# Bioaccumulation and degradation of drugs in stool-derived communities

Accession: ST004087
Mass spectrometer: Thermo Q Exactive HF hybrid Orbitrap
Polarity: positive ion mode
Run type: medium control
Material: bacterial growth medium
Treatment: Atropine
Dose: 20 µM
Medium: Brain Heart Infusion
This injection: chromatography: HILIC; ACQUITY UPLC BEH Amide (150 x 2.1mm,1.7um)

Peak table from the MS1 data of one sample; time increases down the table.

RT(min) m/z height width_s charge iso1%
1.50 103.055 3.7e5 4 - -
1.51 279.159 6.0e5 5 - -
1.51 136.022 4.6e5 49 - -
1.51 195.123 4.6e5 13 - -
1.51 144.066 4.1e5 8 - -
1.52 74.097 3.7e6 16 - -
1.52 248.102 1.2e6 9 - -
1.52 334.182 9.4e5 13 - -
1.52 251.185 4.7e5 13 - -
1.52 289.168 3.9e5 2 - -
1.52 177.102 3.8e5 7 - -
1.52 168.121 3.3e5 5 - -
1.52 222.087 3.2e5 3 - -
1.53 413.239 1.5e6 14 - -
1.53 215.139 3.5e5 8 - -
1.54 222.020 7.1e5 8 - -
1.55 178.097 1.6e6 8 - -
1.55 206.046 1.4e6 8 - -
1.55 190.107 1.4e6 6 - -
1.55 127.039 1.0e6 5 - -
1.55 307.150 5.4e5 7 - -
1.55 120.066 4.3e5 17 - -
1.55 276.159 3.7e5 2 - -
1.55 312.134 2.3e6 7 - -
1.55 426.190 7.7e5 5 - -
1.55 183.076 6.0e5 5 - -
1.55 287.163 5.8e5 4 - -
1.56 104.107 4.3e6 5 - -
1.56 181.061 1.1e6 6 - -
1.56 218.085 9.2e5 7 - -
1.56 572.307 8.2e5 5 1 32
1.56 198.087 7.1e5 6 - -
1.57 118.123 1.6e6 7 - -
1.57 142.123 1.4e6 9 - -
1.57 200.092 1.1e6 15 - -
1.57 154.050 4.6e5 4 - -
1.57 428.152 3.6e5 3 - -
1.57 228.196 3.6e5 11 - -
1.57 433.175 3.5e5 5 - -
1.57 125.071 3.9e6 39 - -
1.57 130.086 3.8e6 6 1 8
1.57 267.145 3.5e6 6 - -
1.57 191.048 2.9e6 6 1 7
1.57 154.097 2.1e6 5 - -
1.57 145.076 1.8e6 5 - -
1.57 181.097 1.6e6 5 - -
1.57 267.077 1.2e6 6 - -
1.57 306.170 1.1e6 3 - -
1.57 134.096 5.8e5 6 - -
1.57 273.123 4.8e5 6 - -
1.57 61.273 4.4e5 5 - -
1.57 338.342 4.3e5 10 - -
1.57 174.076 3.9e5 8 - -
1.57 537.536 3.8e5 9 - -
1.57 315.170 3.2e5 10 - -
1.57 199.144 3.2e5 9 - -
1.57 328.915 3.2e5 12 - -
1.58 121.076 2.2e6 5 1 9
1.58 230.048 1.5e6 5 - -
1.58 107.071 1.0e6 89 - -
1.58 384.347 5.2e5 9 - -
1.58 224.996 5.2e5 7 - -
1.58 558.293 4.9e5 5 - -
1.58 202.180 4.8e5 5 - -
1.58 305.153 4.4e5 3 - -
1.58 151.123 4.2e5 6 - -
1.58 269.161 3.4e5 6 - -
1.58 330.193 3.3e5 9 - -
1.59 154.086 3.1e6 5 - -
1.59 195.149 1.5e6 7 - -
1.59 332.200 1.3e6 4 1 21
1.59 225.123 1.1e6 7 - -
1.59 366.185 1.0e6 3 - -
1.59 130.123 1.0e6 6 - -
1.59 150.091 8.4e5 14 - -
1.59 71.086 5.2e5 5 - -
1.59 316.150 4.8e5 8 - -
1.59 223.988 4.0e5 13 - -
1.59 234.133 3.8e5 4 - -
1.59 196.097 3.5e5 9 - -
1.59 253.118 3.4e5 9 - -
1.59 415.292 3.2e5 3 - -
1.59 237.160 1.6e6 6 1 17
1.59 98.097 1.6e6 6 - -
1.59 138.091 1.1e6 8 - -
1.59 228.134 6.2e5 8 - -
1.59 268.149 3.8e5 7 - -
1.59 256.118 3.6e5 9 - -
1.59 184.108 3.5e5 11 - -
1.60 201.991 3.4e5 7 - -
1.60 310.176 3.3e5 6 - -
1.61 319.118 3.5e6 3 1 9
1.61 380.150 1.6e6 3 1 15
1.61 101.108 1.3e6 6 - -
1.61 136.054 1.2e6 5 - -
1.61 624.343 3.5e5 7 - -
1.61 202.144 3.5e5 11 - -
1.62 81.017 2.6e6 24 - -
1.62 257.128 1.1e6 6 - -
1.62 144.102 9.6e5 10 - -
1.62 239.175 8.1e5 12 - -
1.62 185.092 6.4e5 7 - -
1.62 204.087 6.2e5 8 - -
1.62 361.173 5.7e5 3 - -
1.62 236.165 4.9e5 5 - -
1.62 263.150 4.8e5 18 - -
1.62 273.160 4.2e5 12 - -
1.62 215.995 3.9e5 5 - -
1.62 148.097 4.4e6 7 1 7
1.62 136.034 2.0e6 5 - -
1.62 209.128 1.1e6 7 - -
1.62 259.144 8.2e5 8 - -
1.62 248.113 6.0e5 8 - -
1.62 423.132 4.7e5 3 - -
1.62 350.169 4.3e5 8 - -
1.62 98.072 3.7e5 12 - -
1.62 192.150 3.7e5 5 - -
1.63 141.102 3.0e6 6 1 8
1.63 463.241 2.2e6 4 1 25
1.63 211.108 2.0e6 3 - -
1.63 570.314 1.5e6 4 1 31
1.63 374.174 9.1e5 4 - -
1.63 284.160 8.9e5 6 - -
1.63 623.340 8.7e5 6 - -
1.63 439.255 7.7e5 7 - -
1.63 88.076 6.3e5 12 - -
1.63 230.140 6.2e5 12 - -
1.63 321.148 3.3e5 9 - -
1.63 385.183 3.2e5 2 - -
1.64 197.128 1.3e6 6 - -
1.64 271.166 8.1e5 11 - -
1.64 417.096 7.0e5 4 - -
1.64 364.223 5.8e5 5 - -
1.64 345.213 5.0e5 7 - -
1.64 250.129 4.5e5 7 - -
1.64 507.243 1.2e6 4 1 28
1.64 277.013 8.5e5 5 - -
1.64 539.180 5.0e5 4 - -
1.65 140.082 1.9e6 5 - -
1.65 315.145 1.2e6 6 - -
1.65 338.080 1.2e6 7 1 20
1.65 119.035 1.1e6 8 - -
1.65 343.059 7.4e5 7 - -
1.65 384.085 6.9e5 7 - -
1.65 360.213 6.5e5 8 - -
1.65 275.160 6.3e5 7 - -
1.65 60.783 6.1e5 6 - -
1.65 117.066 6.0e5 5 - -
1.65 60.784 5.0e5 5 - -
1.65 188.165 4.6e5 9 - -
1.65 450.199 4.0e5 2 - -
1.65 432.108 3.6e5 2 - -
1.65 257.113 3.3e5 9 - -
1.66 165.102 1.4e6 10 - -
1.66 232.145 9.9e5 7 - -
1.66 164.136 9.6e5 25 - -
1.66 115.087 6.0e5 5 - -
1.66 376.187 6.0e5 7 - -
1.66 287.070 5.8e5 4 - -
1.66 265.117 5.7e5 8 - -
1.66 116.107 5.4e5 8 - -
1.66 538.324 4.6e5 4 - -
1.66 293.147 4.0e5 4 - -
1.66 244.131 3.4e5 8 - -
1.66 227.150 1.2e6 5 - -
1.66 428.214 1.0e6 3 1 24
1.66 235.987 7.6e5 4 - -
1.66 155.118 6.4e5 7 - -
1.66 536.308 5.0e5 10 - -
1.66 331.002 3.2e5 7 - -
1.67 354.134 3.8e6 3 1 14
1.67 118.065 3.0e6 30 - -
1.67 169.061 2.3e6 4 - -
1.67 195.113 2.0e6 4 - -
1.67 212.128 1.3e6 9 - -
1.67 340.169 9.8e5 2 - -
1.67 113.108 8.4e5 6 - -
1.67 285.144 6.4e5 6 - -
1.67 103.055 5.3e5 7 - -
1.67 302.171 5.0e5 12 - -
1.67 99.056 4.6e5 5 - -
1.67 146.096 4.4e5 5 - -
1.67 135.618 4.0e5 4 - -
1.67 136.508 3.9e5 6 - -
1.67 96.045 3.8e5 7 - -
1.67 244.118 3.2e5 7 - -
1.68 97.076 3.1e6 5 - -
1.68 136.032 1.9e6 5 1 19
1.68 179.118 1.2e6 8 - -
1.68 113.964 1.2e6 28 - -
1.68 217.118 1.1e6 11 - -
1.68 241.062 8.4e5 3 - -
1.68 158.092 6.9e5 4 - -
1.68 281.033 6.6e5 4 - -
1.68 541.122 6.3e5 2 - -
1.68 457.266 6.0e5 10 - -
1.68 352.173 4.3e5 4 - -
1.68 379.173 2.1e6 2 1 23
1.68 258.135 1.7e6 2 - -
1.68 137.038 8.1e5 3 - -
1.68 211.090 3.5e5 5 - -
1.68 286.012 3.2e5 4 - -
1.69 159.028 4.2e6 3 - -
1.69 222.112 3.6e6 6 1 14
1.69 229.118 2.5e6 7 1 11
1.69 245.077 1.1e6 3 - -
1.69 175.002 9.0e5 3 - -
1.69 267.170 8.6e5 6 - -
1.69 340.023 6.8e5 3 - -
1.69 253.155 5.7e5 5 - -
1.69 415.198 5.5e5 3 - -
1.69 119.016 3.8e5 4 - -
1.69 147.113 3.7e5 6 - -
1.69 377.100 3.3e5 2 - -
1.69 110.060 3.3e5 12 - -
1.70 273.084 4.3e6 3 1 9
1.70 155.082 2.7e6 5 1 9
1.70 113.035 2.3e6 4 - -
1.70 128.082 1.2e6 4 - -
1.70 345.002 1.1e6 4 - -
1.70 295.066 9.9e5 3 - -
1.70 175.119 8.8e5 4 - -
1.70 215.102 8.0e5 6 - -
1.70 189.113 5.8e5 7 - -
1.70 355.118 4.3e5 3 - -
1.70 435.035 3.9e5 2 - -
1.70 322.126 3.6e5 2 - -
1.70 192.159 3.5e6 5 1 9
1.70 213.123 1.6e6 11 - -
1.70 236.971 1.0e6 4 - -
1.70 277.997 7.6e5 4 - -
1.70 182.104 4.1e5 3 - -
1.70 207.113 3.3e5 6 - -
1.71 111.056 3.4e6 12 - -
1.71 146.071 3.2e6 4 - -
1.71 138.043 2.8e6 4 - -
1.71 102.103 2.7e6 4 - -
1.71 278.114 2.4e6 5 1 19
1.71 118.123 2.0e6 5 - -
1.71 259.079 9.4e5 3 - -
1.71 486.177 9.2e5 2 - -
1.71 171.113 8.6e5 6 - -
1.71 170.092 8.4e5 4 - -
1.71 237.097 8.0e5 3 - -
1.71 329.005 7.9e5 103 - -
1.71 210.135 6.1e5 2 - -
1.71 216.102 5.4e5 4 - -
1.71 128.071 5.1e5 4 - -
1.71 95.049 4.9e5 4 - -
1.71 221.128 4.5e5 7 - -
1.71 260.186 3.9e5 3 - -
1.72 110.020 3.2e6 10 - -
1.72 120.056 2.7e6 4 1 10
1.72 95.061 2.7e6 2 - -
1.72 254.123 2.4e6 3 - -
1.72 144.081 1.8e6 4 - -
1.72 211.144 1.1e6 11 - -
1.72 161.107 8.8e5 2 - -
1.72 566.093 7.7e5 2 - -
1.72 297.146 6.8e5 2 - -
1.72 302.114 6.6e5 5 - -
1.72 130.159 5.0e5 8 - -
1.72 152.071 4.6e5 3 - -
1.72 451.161 4.2e5 2 - -
1.72 101.034 4.1e5 2 - -
1.72 458.062 1.1e6 2 - -
1.72 467.200 8.5e5 3 - -
1.72 163.060 6.7e5 3 - -
1.72 133.061 5.0e5 2 - -
1.72 346.187 4.6e5 4 - -
1.73 128.107 3.3e6 4 1 8
1.73 368.029 3.0e6 6 1 8
1.73 284.139 2.5e6 5 - -
1.73 181.134 1.3e6 8 - -
1.73 229.097 1.1e6 6 - -
1.73 274.274 7.3e5 5 - -
1.73 124.076 7.0e5 4 - -
1.73 222.085 6.6e5 3 - -
1.73 67.276 5.9e5 5 - -
1.73 134.071 5.4e5 2 - -
1.73 180.102 4.4e5 3 - -
1.73 145.061 3.8e5 2 - -
1.73 217.107 3.5e5 7 - -
1.74 116.144 2.2e6 18 - -
1.74 160.108 1.9e6 3 - -
1.74 350.156 1.1e6 2 - -
1.74 319.161 9.3e5 2 - -
1.74 193.064 4.0e5 4 - -
1.74 131.060 3.7e5 2 - -
1.74 165.079 3.4e5 4 - -
1.74 302.521 5.9e5 2 - -
1.74 87.092 4.3e5 3 - -
1.75 363.050 2.3e6 5 - -
1.75 136.076 1.5e6 3 - -
1.75 141.001 1.2e6 21 - -
1.75 201.087 1.2e6 5 - -
1.75 313.162 1.1e6 3 - -
1.75 251.176 1.1e6 2 - -
1.75 245.128 9.7e5 6 - -
1.75 163.087 6.9e5 4 - -
1.75 184.080 5.7e5 3 - -
1.75 266.878 4.6e5 4 - -
1.75 100.112 1.9e6 5 - -
1.75 522.103 1.6e6 4 - -
1.75 213.087 1.1e6 4 - -
1.75 89.507 6.9e5 8 - -
1.75 144.113 6.8e5 6 - -
1.75 67.277 4.8e5 4 - -
1.76 268.117 2.9e6 5 - -
1.76 435.082 2.0e6 3 - -
1.76 403.234 1.5e6 3 - -
1.76 113.726 1.4e6 3 - -
1.76 195.161 1.0e6 2 - -
1.76 186.124 9.0e5 3 - -
1.76 99.043 8.5e5 2 - -
1.76 89.116 7.2e5 5 - -
1.76 268.077 7.0e5 5 - -
1.76 301.155 5.9e5 5 - -
1.76 309.228 5.8e5 4 - -
1.77 230.144 4.0e6 3 - -
1.77 216.085 1.9e6 46 - -
1.77 136.048 1.5e6 3 - -
1.77 589.120 1.2e6 4 - -
1.77 327.050 1.0e6 3 - -
1.77 255.017 9.0e5 3 - -
1.77 156.138 5.4e5 7 - -
1.77 635.161 4.9e5 3 - -
1.77 419.315 3.3e5 6 - -
1.78 110.522 5.5e5 5 - -
1.78 276.159 1.4e6 5 - -
1.78 440.109 1.1e6 2 - -
1.78 213.991 8.1e5 4 - -
1.79 104.100 3.3e6 2 - -
1.79 106.069 2.7e6 3 - -
1.79 154.990 8.6e5 21 - -
1.79 186.981 7.4e5 7 - -
1.80 89.042 3.3e6 4 - -
1.80 102.092 2.9e6 5 - -
1.80 103.809 2.1e6 2 - -
1.80 292.129 8.8e5 3 - -
1.80 127.087 8.3e5 5 - -
1.80 261.144 8.2e5 7 - -
1.80 296.033 6.3e5 7 - -
1.81 215.093 4.5e6 47 - -
1.81 328.915 7.7e5 6 - -
1.81 312.192 1.9e6 4 - -
1.81 97.969 9.2e5 8 - -
1.82 81.034 2.5e6 4 - -
1.82 158.027 1.3e6 28 - -
1.82 273.144 5.2e5 4 - -
1.82 427.255 4.4e5 6 - -
1.83 167.118 4.1e6 5 1 12
1.83 103.810 3.1e6 4 - -
1.83 207.207 3.1e6 3 - -
1.83 60.081 1.7e6 4 - -
1.83 200.996 7.0e5 4 - -
1.83 104.406 3.2e6 4 - -
1.83 112.087 9.7e5 3 - -
1.83 247.119 6.2e5 4 - -
1.84 251.175 1.3e6 4 - -
1.84 147.113 7.6e5 4 - -
1.85 156.102 1.3e6 3 - -
1.85 187.087 8.0e5 2 - -
1.85 183.989 7.9e5 11 - -
1.85 89.116 6.6e5 6 - -
1.86 72.081 4.2e6 3 - -
1.86 98.512 2.7e6 16 - -
1.86 285.160 1.1e6 2 - -
1.86 330.038 5.5e5 2 - -
1.86 181.988 5.3e5 29 - -
1.86 272.161 5.1e5 5 - -
1.86 270.095 5.1e5 3 - -
1.86 769.352 3.6e5 2 - -
1.86 85.076 3.8e6 3 - -
1.86 214.119 2.2e6 3 - -
1.86 208.181 1.2e6 3 - -
1.86 158.118 8.1e5 9 - -
1.86 123.092 4.5e5 8 - -
1.86 212.092 3.6e5 4 - -
1.87 186.076 2.4e6 3 - -
1.87 180.102 2.3e6 2 - -
1.87 212.103 5.6e5 6 - -
1.87 510.292 5.5e5 3 - -
1.87 170.092 4.9e5 2 - -
1.87 98.072 4.6e5 2 - -
1.87 217.064 3.3e5 2 - -
1.87 123.055 3.3e5 11 - -
1.87 130.159 3.3e5 7 - -
1.87 246.145 3.2e5 3 - -
1.88 197.128 3.5e6 3 - -
1.88 747.371 2.4e6 5 1 43
1.88 158.092 1.8e6 2 - -
1.88 390.176 8.4e5 3 - -
1.88 272.128 7.9e5 2 - -
1.88 469.266 6.6e5 3 - -
1.88 313.212 6.3e5 3 - -
1.88 128.082 4.7e5 2 - -
1.88 230.102 4.2e6 4 - -
1.88 151.075 2.2e6 3 - -
1.88 168.102 1.8e6 2 1 11
